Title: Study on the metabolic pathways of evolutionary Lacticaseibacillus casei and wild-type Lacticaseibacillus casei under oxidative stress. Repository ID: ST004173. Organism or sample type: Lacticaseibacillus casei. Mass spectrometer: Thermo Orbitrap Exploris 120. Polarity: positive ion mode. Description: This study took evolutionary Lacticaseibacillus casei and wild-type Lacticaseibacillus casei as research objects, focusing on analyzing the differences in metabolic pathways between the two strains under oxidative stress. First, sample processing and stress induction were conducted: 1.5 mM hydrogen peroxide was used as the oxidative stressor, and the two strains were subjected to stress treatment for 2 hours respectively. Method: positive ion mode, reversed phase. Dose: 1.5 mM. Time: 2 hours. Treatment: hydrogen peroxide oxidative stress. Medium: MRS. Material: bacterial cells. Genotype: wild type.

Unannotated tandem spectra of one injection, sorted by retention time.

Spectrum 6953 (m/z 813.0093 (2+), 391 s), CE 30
#peak_mz|I (%)
184.0732|100.0
185.0769|4.8
307.2628|10.9
552.5350|12.7
553.5374|4.2
1301.7241|13.9
1302.7368|6.5
1345.7588|6.7

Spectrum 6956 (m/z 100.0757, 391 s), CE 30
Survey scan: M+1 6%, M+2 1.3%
#peak_mz|I (%)
59.0604|3.8
100.0756|100.0

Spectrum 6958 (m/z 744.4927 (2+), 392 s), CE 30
#peak_mz|I (%)
177.1121|5.7
184.0733|100.0
306.2788|4.1
307.2624|16.4
603.5347|13.1

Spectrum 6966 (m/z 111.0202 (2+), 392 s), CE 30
#peak_mz|I (%)
69.9937|5.6
78.9989|40.8
83.9967|11.6
88.0042|21.8
90.5069|100.0
91.0089|4.8
91.5046|8.0
99.5122|56.1
100.5098|4.5
111.0202|61.0
115.9640|10.5
131.5333|6.5
133.9747|5.3
138.9801|6.7

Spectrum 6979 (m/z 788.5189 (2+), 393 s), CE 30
#peak_mz|I (%)
184.0734|100.0
185.0770|8.0
307.2632|10.4

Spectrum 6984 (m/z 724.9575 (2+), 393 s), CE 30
#peak_mz|I (%)
207.1008|19.8
217.1052|8.8
261.1313|8.5
305.1572|10.1
306.2793|15.0
307.2623|54.2
308.2954|10.6
309.2778|15.9
349.1837|10.3
361.2742|28.0
393.2096|11.1
437.2354|11.9
481.2655|13.8
552.5366|18.3
706.5927|11.4
1111.6029|16.2
1125.6250|100.0
1126.6243|38.8
1169.6530|68.1
1170.6527|28.5
1431.8850|27.7
1432.8826|18.6

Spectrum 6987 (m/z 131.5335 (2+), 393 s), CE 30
#peak_mz|I (%)
78.9990|11.1
86.0964|28.6
88.0043|11.7
90.5069|76.7
91.0089|4.1
91.5046|10.5
99.5122|51.8
100.5099|8.0
111.0202|100.0
111.5219|8.8
112.0179|15.0
131.5334|13.1

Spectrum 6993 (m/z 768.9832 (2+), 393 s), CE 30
#peak_mz|I (%)
184.0734|100.0
185.0768|5.0
307.2628|13.9
1199.6720|5.4
1213.6744|20.8
1214.6820|8.7
1257.7045|13.0
1258.7155|6.6
1519.9022|4.4

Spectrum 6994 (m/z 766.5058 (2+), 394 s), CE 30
#peak_mz|I (%)
177.1120|7.5
184.0733|100.0
307.2632|25.5
321.2789|4.4

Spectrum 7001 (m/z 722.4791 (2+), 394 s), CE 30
#peak_mz|I (%)
151.0970|5.3
155.0703|12.8
161.1323|6.6
175.0966|6.8
177.1119|26.7
184.0733|85.5
185.0767|16.1
195.1227|7.2
199.0966|6.7
221.1391|4.4
239.1492|9.2
243.1236|6.9
245.2262|7.9
263.2365|5.7
283.1757|6.0
287.1493|7.0
306.2794|42.9
307.2632|100.0
308.2621|13.2
309.2784|18.6
321.2792|16.1
327.2010|5.3

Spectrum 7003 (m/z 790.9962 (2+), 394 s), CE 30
#peak_mz|I (%)
177.1123|5.0
184.0733|100.0
185.0769|12.2
305.1576|4.6
307.2633|21.3
309.2791|5.8
321.2776|9.7
393.2086|6.9
437.2358|6.5
481.2636|6.8
525.2892|5.3
605.5488|5.2
1243.6858|14.3
1244.6862|4.8
1257.7008|32.3
1258.7059|11.6
1301.7241|14.3
1302.7402|6.5
1563.9491|4.7

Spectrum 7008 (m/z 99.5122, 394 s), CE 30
#peak_mz|I (%)
58.0290|91.5
69.0336|100.0
83.0850|79.7

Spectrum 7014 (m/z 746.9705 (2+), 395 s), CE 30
#peak_mz|I (%)
184.0733|100.0
185.0767|5.4
285.2422|10.9
307.2631|7.3
605.5506|7.4
1169.6489|9.8
1170.6511|5.0
1213.6748|6.7

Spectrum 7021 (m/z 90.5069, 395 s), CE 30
#peak_mz|I (%)
44.0495|100.0
72.0810|6.8

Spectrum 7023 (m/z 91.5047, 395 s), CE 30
#peak_mz|I (%)
45.0527|100.0
45.4349|77.5
54.8558|78.1
59.6504|81.7
79.7152|75.6
81.8966|69.1

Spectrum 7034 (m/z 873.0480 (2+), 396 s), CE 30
#peak_mz|I (%)
309.2790|100.0
310.2813|21.2
349.1835|7.1
393.2094|8.7
437.2345|10.7
481.2635|17.6
525.2885|16.5
569.3107|9.8
575.5025|17.8
576.5083|9.5
599.5055|9.9
874.5526|27.2
1419.8059|34.7
1420.8008|31.8
1421.7958|9.3
1463.8796|14.7
1464.8636|11.6
1507.9447|10.4
1508.9288|8.5
1551.9554|9.1
1552.9655|9.1
1595.9890|6.8

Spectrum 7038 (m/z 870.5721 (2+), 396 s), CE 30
#peak_mz|I (%)
155.0705|4.7
177.1122|15.0
184.0733|4.8
305.2479|6.2
306.2513|5.2
307.2616|4.6
309.2789|100.0
310.2822|15.3
1696.0677|4.2

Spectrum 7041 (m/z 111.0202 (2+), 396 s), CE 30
#peak_mz|I (%)
69.9936|6.5
78.9990|40.9
83.9967|14.6
88.0043|24.5
90.5069|100.0
91.0090|6.4
91.5046|7.0
99.5122|61.9
100.0139|4.4
111.0202|73.7
115.9640|12.2
131.5335|6.3
133.9748|5.5
138.9800|7.6

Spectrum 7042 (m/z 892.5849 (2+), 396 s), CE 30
#peak_mz|I (%)
155.0705|4.6
177.1120|13.9
305.2475|10.2
309.2787|100.0
310.2822|13.6
892.5941|20.3

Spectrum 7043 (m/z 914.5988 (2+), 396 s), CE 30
#peak_mz|I (%)
177.1123|13.8
309.2787|100.0
310.2825|17.8
311.2924|4.1

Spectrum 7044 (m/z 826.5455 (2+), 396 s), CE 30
#peak_mz|I (%)
177.1120|15.2
184.0733|23.0
262.2527|10.3
305.2479|5.1
306.2506|4.2
307.2649|5.4
309.2789|100.0
310.2828|13.7
323.2940|6.2
566.5454|4.5
646.6133|7.1
1607.9872|4.4

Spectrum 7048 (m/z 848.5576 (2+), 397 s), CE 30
#peak_mz|I (%)
155.0704|4.5
177.1122|13.1
184.0736|10.1
282.2794|5.4
305.2474|8.3
307.2632|5.5
309.2789|100.0
310.2818|14.1
667.6445|15.8
668.6455|6.2

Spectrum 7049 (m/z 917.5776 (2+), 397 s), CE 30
#peak_mz|I (%)
305.1561|2.8
309.2787|42.2
310.2827|8.7
349.1825|3.3
393.2097|4.3
437.2360|5.1
481.2628|5.6
525.2889|6.0
569.3116|5.5
613.3249|2.8
917.5780|100.0
1507.8510|17.2
1508.8550|12.9
1509.8555|4.8
1551.9154|5.9
1552.9238|4.5
1595.9987|3.6
1596.9917|4.2
1640.0166|3.4
1641.0065|3.2
1684.0583|2.8
1685.0244|2.5

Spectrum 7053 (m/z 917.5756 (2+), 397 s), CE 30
#peak_mz|I (%)
309.2787|45.3
310.2816|8.4
349.1835|3.8
393.2095|4.5
437.2361|5.1
481.2627|6.1
525.2879|6.2
569.3149|6.0
613.3259|3.1
917.5781|100.0
1463.9069|2.5
1507.8531|19.6
1508.8523|13.3
1509.8647|4.8
1551.9136|7.3
1552.9131|4.6
1595.9818|4.2
1596.9950|3.6
1640.0189|3.4
1641.0215|3.1
1684.0402|2.4
1685.0282|2.9

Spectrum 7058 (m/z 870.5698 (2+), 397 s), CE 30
#peak_mz|I (%)
177.1122|14.3
309.2788|100.0
310.2823|12.9

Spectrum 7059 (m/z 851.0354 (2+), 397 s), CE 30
#peak_mz|I (%)
177.1121|5.7
184.0738|12.3
305.1563|7.3
309.2788|100.0
310.2820|18.3
313.2733|6.1
349.1814|8.0
393.2080|8.4
437.2351|10.4
481.2636|19.0
525.2873|15.8
569.3135|8.1
1243.6764|5.7
1331.7878|7.2
1375.7736|49.9
1376.7692|25.0
1419.8212|20.0
1420.8370|10.7
1463.9039|11.7
1464.9211|7.5
1507.9407|9.5
1551.9585|8.5

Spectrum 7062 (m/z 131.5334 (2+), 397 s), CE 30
#peak_mz|I (%)
78.9989|10.8
86.0964|26.0
88.0042|11.2
90.5069|76.6
91.0088|4.8
91.5046|9.2
99.5122|57.0
100.5098|7.3
111.0202|100.0
111.5219|8.9
112.0178|13.1
131.5334|12.8

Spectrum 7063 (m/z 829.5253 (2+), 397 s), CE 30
#peak_mz|I (%)
184.0733|6.2
305.1576|1.7
309.2790|28.6
310.2828|5.5
349.1836|2.4
393.2095|3.2
437.2347|3.6
481.2635|4.4
525.2896|4.4
569.3148|2.4
648.6312|1.7
829.5307|100.0
1331.7458|14.4
1332.7465|8.5
1333.7504|2.6
1375.7977|5.4
1376.8063|3.3
1419.8912|3.2
1420.8944|1.9
1463.9047|2.7
1464.8939|2.6
1507.9563|2.0

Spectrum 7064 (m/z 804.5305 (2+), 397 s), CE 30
#peak_mz|I (%)
175.0961|4.8
177.1121|15.5
184.0735|30.6
239.1491|4.3
264.2688|5.2
282.2801|9.2
283.1748|4.4
300.2880|6.4
305.2477|10.7
307.2646|6.4
309.2790|100.0
310.2816|15.1
622.6192|5.8
623.6170|29.3
624.6048|18.3
1563.9622|5.1

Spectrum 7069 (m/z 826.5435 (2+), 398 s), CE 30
#peak_mz|I (%)
155.0702|4.1
177.1122|11.1
184.0735|18.3
262.2533|8.7
305.2478|4.3
306.2505|6.3
307.2610|4.7
309.2788|100.0
310.2826|13.5
646.6111|6.4

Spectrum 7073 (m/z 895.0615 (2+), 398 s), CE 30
#peak_mz|I (%)
177.1118|5.3
305.1586|6.1
309.2788|100.0
310.2826|15.1
313.2740|7.5
319.2252|5.7
349.1842|7.6
393.2086|8.6
437.2345|10.8
481.2628|13.7
525.2878|13.0
569.3179|10.9
1287.7125|5.2
1375.8035|5.4
1463.8274|49.9
1464.8245|28.2
1507.8802|19.4
1508.8920|10.3
1551.9454|10.0
1552.9452|6.3
1595.9934|8.9
1640.0131|7.9

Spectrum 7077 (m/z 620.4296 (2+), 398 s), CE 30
#peak_mz|I (%)
133.0859|23.1
155.0703|5.3
177.1126|5.3
264.2688|6.5
311.2945|100.0
312.2980|14.5
604.4730|6.9
605.4767|14.6

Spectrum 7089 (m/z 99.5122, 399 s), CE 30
#peak_mz|I (%)
58.0289|59.1
65.8939|32.3
69.0333|100.0
77.1024|38.2
82.0650|29.8
83.0859|45.5

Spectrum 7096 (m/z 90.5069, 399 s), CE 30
#peak_mz|I (%)
44.0495|100.0
63.0264|4.0
72.0804|6.3

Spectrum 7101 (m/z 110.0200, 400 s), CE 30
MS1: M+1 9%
#peak_mz|I (%)
42.0338|16.0
68.9933|6.8
69.9937|2.2
77.9987|55.6
78.9989|21.1
82.9966|3.3
83.9967|2.7
87.0040|28.1
88.0042|33.5
89.0083|25.2
90.0082|6.4
97.0094|2.7
98.0136|9.9
99.0135|2.4
110.0199|100.0

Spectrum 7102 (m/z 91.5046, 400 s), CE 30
#peak_mz|I (%)
44.0495|86.8
45.0529|100.0
57.6268|64.2
72.6844|76.2

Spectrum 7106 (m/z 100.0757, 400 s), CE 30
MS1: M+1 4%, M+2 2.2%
#peak_mz|I (%)
59.0604|3.8
100.0757|100.0

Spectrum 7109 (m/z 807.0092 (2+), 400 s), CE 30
#peak_mz|I (%)
184.0733|44.7
261.1317|6.3
305.1553|5.8
305.2469|7.1
309.2788|100.0
310.2833|15.8
349.1845|8.0
393.2119|6.6
437.2362|12.2
481.2628|16.2
525.2884|11.3
623.5007|7.2
1243.7194|6.3
1287.7173|55.1
1288.7198|30.4
1331.7617|24.4
1332.7627|12.2
1375.8550|12.2
1376.8438|6.7
1419.8771|10.9
1420.8793|6.9
1463.9194|8.2

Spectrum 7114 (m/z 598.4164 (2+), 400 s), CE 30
#peak_mz|I (%)
133.0858|23.5
155.0705|4.4
177.1121|6.9
204.1017|4.8
311.2942|100.0
312.2968|14.1

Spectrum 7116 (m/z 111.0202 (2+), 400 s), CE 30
#peak_mz|I (%)
69.9936|6.7
78.9990|43.7
79.9966|4.8
83.9968|13.1
88.0043|25.6
90.5069|100.0
91.0092|5.7
91.5048|8.6
98.0001|4.4
99.5122|56.1
111.0202|68.0
115.9641|12.6
131.5334|6.8
133.9746|5.4
138.9800|6.9

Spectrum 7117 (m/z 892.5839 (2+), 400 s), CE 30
#peak_mz|I (%)
177.1121|10.6
309.2788|100.0
310.2820|11.9
892.5853|13.8

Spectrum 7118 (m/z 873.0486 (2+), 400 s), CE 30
#peak_mz|I (%)
305.1574|6.9
309.2787|100.0
310.2817|20.3
349.1832|6.9
393.2090|6.7
437.2356|11.8
481.2625|11.5
525.2890|14.0
569.3142|9.3
575.5032|11.0
576.5074|6.1
874.5592|25.5
1419.8004|48.2
1420.7975|33.1
1421.7966|11.1
1463.8452|19.0
1464.8497|13.3
1507.9340|7.8
1508.9249|7.0
1551.9655|7.9
1552.9690|6.6
1595.9843|5.2

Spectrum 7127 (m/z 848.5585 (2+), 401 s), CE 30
#peak_mz|I (%)
177.1121|11.9
184.0733|5.9
309.2787|100.0
310.2816|12.9
667.6442|7.8
848.5710|9.2

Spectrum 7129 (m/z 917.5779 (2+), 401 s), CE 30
#peak_mz|I (%)
305.1577|1.6
309.2787|26.2
310.2825|5.6
349.1826|2.1
393.2106|2.7
437.2362|2.4
481.2634|2.9
525.2888|3.3
569.3111|2.2
789.5308|1.8
917.5799|100.0
1375.7681|1.4
1463.8839|1.4
1507.8523|12.4
1508.8541|9.5
1509.8588|3.1
1551.9025|3.6
1552.9202|3.3
1595.9822|2.4
1596.9801|1.6
1640.0294|1.6
1641.0046|1.5

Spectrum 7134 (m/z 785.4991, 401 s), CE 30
#peak_mz|I (%)
86.0964|4.6
184.0732|100.0
185.0768|7.8
309.2788|6.9
785.5047|31.2

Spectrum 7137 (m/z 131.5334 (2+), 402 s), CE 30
#peak_mz|I (%)
78.9990|9.9
86.0965|24.0
88.0043|11.0
90.5070|70.2
91.0089|4.2
91.5046|9.8
99.5122|53.2
100.5099|7.0
111.0202|100.0
111.5219|8.9
112.0179|14.0
131.5335|13.5

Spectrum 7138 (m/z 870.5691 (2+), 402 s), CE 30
#peak_mz|I (%)
177.1122|12.0
305.2476|4.7
306.2507|4.1
309.2788|100.0
310.2821|13.8

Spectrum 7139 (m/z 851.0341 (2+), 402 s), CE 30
#peak_mz|I (%)
184.0731|7.4
305.1581|5.8
305.2474|5.1
309.2788|100.0
310.2824|16.0
349.1825|5.5
393.2104|7.4
437.2348|9.6
481.2625|11.7
525.2886|9.7
569.3126|7.9
701.4804|4.7
1199.6530|5.6
1375.7721|53.4
1376.7723|25.9
1419.8184|20.8
1420.8103|10.5
1463.9099|10.2
1464.9150|6.0
1507.9316|10.7
1508.9354|4.9
1551.9653|6.4

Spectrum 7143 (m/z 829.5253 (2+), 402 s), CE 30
#peak_mz|I (%)
184.0735|3.3
305.1581|2.0
309.2788|32.6
310.2822|6.9
349.1834|2.5
393.2096|2.8
437.2343|3.6
481.2635|3.9
525.2877|3.5
569.3160|2.6
829.5313|100.0
1331.7439|17.6
1332.7465|11.7
1333.7483|3.3
1375.7855|6.6
1376.7904|4.2
1419.8774|2.8
1420.8760|2.2
1463.9038|2.7
1464.9069|1.9
1507.9260|2.6
1508.9370|2.1

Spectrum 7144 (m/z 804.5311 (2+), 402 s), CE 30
#peak_mz|I (%)
155.0698|4.3
177.1120|11.4
184.0734|13.3
282.2792|4.7
309.2787|100.0
310.2814|12.3
623.6163|15.7
624.6030|10.5

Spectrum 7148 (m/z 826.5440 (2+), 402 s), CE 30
#peak_mz|I (%)
177.1121|12.3
184.0734|10.7
262.2532|4.3
305.2474|5.6
306.2505|4.2
309.2788|100.0
310.2823|13.6

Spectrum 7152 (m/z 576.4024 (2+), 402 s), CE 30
#peak_mz|I (%)
133.0859|21.8
155.0700|4.9
177.1118|5.6
265.0449|4.2
311.2944|100.0
312.2976|16.3
334.2409|8.8
352.2515|8.2

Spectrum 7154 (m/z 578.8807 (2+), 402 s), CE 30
#peak_mz|I (%)
133.0862|6.3
265.0442|4.0
309.2799|4.6
311.2945|100.0
312.2971|16.3
313.2694|4.5
535.4022|11.7
550.4252|24.8
551.4279|7.1
560.4088|4.9
697.3635|5.8
741.3896|4.4
829.4399|84.7
830.4431|25.0
873.4648|19.7
874.4730|5.7
875.5737|6.1
919.6021|11.6
963.6247|11.6
964.6324|4.7
1007.6461|10.2
1139.7284|6.7

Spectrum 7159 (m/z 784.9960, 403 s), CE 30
#peak_mz|I (%)
184.0732|100.0
309.2787|4.4

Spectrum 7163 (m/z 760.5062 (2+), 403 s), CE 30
#peak_mz|I (%)
184.0733|100.0
185.0767|7.1
309.2788|11.0

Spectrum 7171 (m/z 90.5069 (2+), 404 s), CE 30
#peak_mz|I (%)
44.0495|100.0
45.6195|5.1
55.9079|5.4
55.9851|5.8
60.3794|4.2
62.2852|4.6
71.8976|4.7
81.4729|4.4
113.3326|4.4
129.3679|5.2

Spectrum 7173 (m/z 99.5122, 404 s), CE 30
#peak_mz|I (%)
58.0289|100.0
66.0311|31.5
69.0334|43.0
71.0492|34.9
82.0649|57.1
83.0856|46.9

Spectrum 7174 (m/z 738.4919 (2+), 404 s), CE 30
#peak_mz|I (%)
177.1119|13.0
304.2639|8.5
305.2484|8.8
306.2507|6.7
307.2578|5.0
309.2788|100.0
310.2816|16.5
433.2321|31.5
457.2332|7.0

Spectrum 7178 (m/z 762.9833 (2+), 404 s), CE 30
#peak_mz|I (%)
184.0734|100.0
185.0769|17.0
186.0778|8.5
305.2467|4.5
309.2789|50.8
310.2828|7.1
393.2111|4.4
437.2363|5.9
457.2328|17.0
481.2623|5.8
525.2866|4.5
1199.6615|33.5
1200.6638|15.0
1243.6938|16.2
1244.6921|7.8
1331.8083|4.8
1507.9242|4.6

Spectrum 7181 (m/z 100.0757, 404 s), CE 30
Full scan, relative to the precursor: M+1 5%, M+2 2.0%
#peak_mz|I (%)
59.0604|3.7
100.0756|100.0

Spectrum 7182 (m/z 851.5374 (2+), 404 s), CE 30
#peak_mz|I (%)
184.0734|6.4
305.1571|5.7
309.2788|100.0
310.2822|19.0
349.1832|7.8
393.2083|7.2
437.2343|8.2
481.2633|11.0
525.2874|9.5
569.3140|5.7
745.5070|5.8
789.5384|5.6
851.5379|5.8
1375.7710|57.4
1376.7715|33.1
1377.7662|10.7
1419.8180|17.8
1420.8217|12.9
1463.9099|7.9
1507.9375|7.3
1508.9438|5.8
1551.9718|5.6

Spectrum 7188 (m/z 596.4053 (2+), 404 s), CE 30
#peak_mz|I (%)
133.0861|17.8
135.1169|4.1
188.1069|6.6
204.1019|100.0
307.2631|25.7
323.1517|19.6
338.1751|20.3
378.2064|11.2
444.2563|4.1
445.2614|10.3
512.3156|19.3
578.5870|17.8
596.4089|67.6

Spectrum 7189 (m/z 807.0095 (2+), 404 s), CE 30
#peak_mz|I (%)
177.1118|5.2
184.0732|28.0
305.1560|5.8
305.2471|6.0
309.2787|100.0
310.2827|14.1
349.1824|6.1
393.2098|7.6
437.2360|9.0
481.2619|9.8
525.2878|8.1
623.5010|5.6
1287.7146|65.8
1288.7186|30.6
1331.7556|23.0
1332.7504|11.9
1375.8628|8.9
1376.8618|5.1
1419.8824|7.3
1420.8752|5.1
1463.9042|7.4
1595.9955|7.7
